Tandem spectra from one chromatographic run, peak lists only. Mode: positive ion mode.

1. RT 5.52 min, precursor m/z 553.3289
135.115 110
177.008 147
187.052 131
199.006 122
200.150 144
211.129 406
239.160 104
249.980 113
286.174 110
288.118 98
308.224 98
315.145 101
329.122 137
355.141 116
357.183 464
364.025 104
385.221 147
392.180 104
407.277 498
408.280 226
409.295 483
553.332 999

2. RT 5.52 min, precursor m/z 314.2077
72.077 224
106.058 256
115.961 209
130.070 248
136.996 240
162.048 333
166.994 194
172.075 410
174.053 194
175.062 558
176.077 418
186.059 673
187.057 263
188.065 999
189.078 201
218.111 240
222.026 201
245.026 209
245.108 325
258.148 279
296.328 248
312.192 356

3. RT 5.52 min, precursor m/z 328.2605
149.007 60
158.996 40
159.065 209
161.133 50
172.075 102
173.084 64
177.036 44
184.073 161
185.088 58
186.092 50
203.093 95
214.045 44
221.086 39
227.106 51
242.151 61
243.045 46
245.100 60
253.111 46
269.098 41
271.139 52
326.247 573
328.264 999

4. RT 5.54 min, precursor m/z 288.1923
133.049 57
146.061 73
147.067 231
148.107 66
154.067 55
159.067 106
174.053 111
175.062 999
176.062 156
183.063 64
186.055 583
187.063 135
188.071 170
189.074 73
199.096 78
200.076 111
202.081 95
203.089 59
214.077 68
216.101 55
247.146 54
286.180 848

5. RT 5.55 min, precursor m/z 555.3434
187.061 168
203.019 91
211.130 434
229.139 125
239.160 103
255.116 94
270.102 91
270.190 134
304.954 119
323.150 91
327.231 103
357.187 577
358.187 175
385.214 250
407.275 534
408.292 175
409.291 999
410.294 103
411.292 94
437.260 97
455.016 91
553.330 958

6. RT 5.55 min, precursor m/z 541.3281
127.038 71
146.065 69
185.026 80
186.164 85
203.009 82
211.138 347
225.149 109
232.052 85
245.026 122
340.321 151
343.167 111
345.750 82
357.193 218
358.194 85
371.205 147
383.269 96
395.276 810
396.286 160
415.231 73
424.215 102
539.360 85
541.334 999

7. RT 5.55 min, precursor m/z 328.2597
147.029 85
159.063 297
160.073 77
171.030 85
172.077 192
184.076 140
185.011 197
185.071 107
189.044 162
198.089 205
213.115 165
221.001 90
221.027 87
227.067 77
245.111 150
253.104 92
263.171 92
274.144 85
291.172 82
306.158 85
326.248 569
328.263 999

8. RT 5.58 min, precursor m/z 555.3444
85.031 85
151.037 96
169.040 184
185.014 125
187.058 306
211.132 786
212.129 104
239.164 104
261.014 99
314.100 91
357.188 853
358.194 240
374.312 139
385.216 218
386.220 117
407.276 488
408.265 139
409.285 488
410.297 128
411.227 104
553.331 999
555.348 986

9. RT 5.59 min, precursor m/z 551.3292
85.025 96
153.127 174
169.047 109
171.139 92
189.010 125
203.025 98
211.131 498
245.033 141
245.108 123
263.046 250
272.118 121
305.131 110
329.125 141
331.139 134
357.190 858
358.187 96
391.161 163
407.277 999
408.281 176
409.167 112
424.255 121
459.258 123

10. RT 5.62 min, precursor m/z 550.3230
85.029 198
110.997 194
142.998 220
153.127 183
154.131 239
155.003 175
191.022 183
203.030 350
211.129 992
221.033 201
245.030 242
263.049 291
263.124 224
273.139 220
289.136 201
305.118 198
317.129 171
329.139 227
331.140 235
357.185 395
391.170 287
407.276 999

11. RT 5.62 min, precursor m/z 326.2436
119.015 96
129.050 99
159.067 357
172.073 784
178.045 116
184.074 424
185.081 299
190.037 113
191.036 107
192.037 107
203.089 99
219.044 99
227.095 102
231.116 189
235.099 139
245.103 110
253.112 209
255.127 122
273.139 139
291.145 241
305.111 107
326.248 999

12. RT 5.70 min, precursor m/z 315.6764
146.056 171
147.068 154
160.083 138
174.056 215
175.061 999
176.068 293
186.060 221
187.052 166
188.069 353
189.080 166
198.090 149
202.093 144
203.109 188
205.089 199
220.064 149
249.134 127
256.125 171
268.910 160
289.115 149
291.167 149
296.191 138
296.334 149

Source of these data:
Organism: Pseudomonas aeruginosa
Instrument: microTOF LC
Preparation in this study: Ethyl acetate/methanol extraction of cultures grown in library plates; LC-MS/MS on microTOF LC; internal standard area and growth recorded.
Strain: PA14
Genotype: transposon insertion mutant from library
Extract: ethyl acetate/methanol
Project: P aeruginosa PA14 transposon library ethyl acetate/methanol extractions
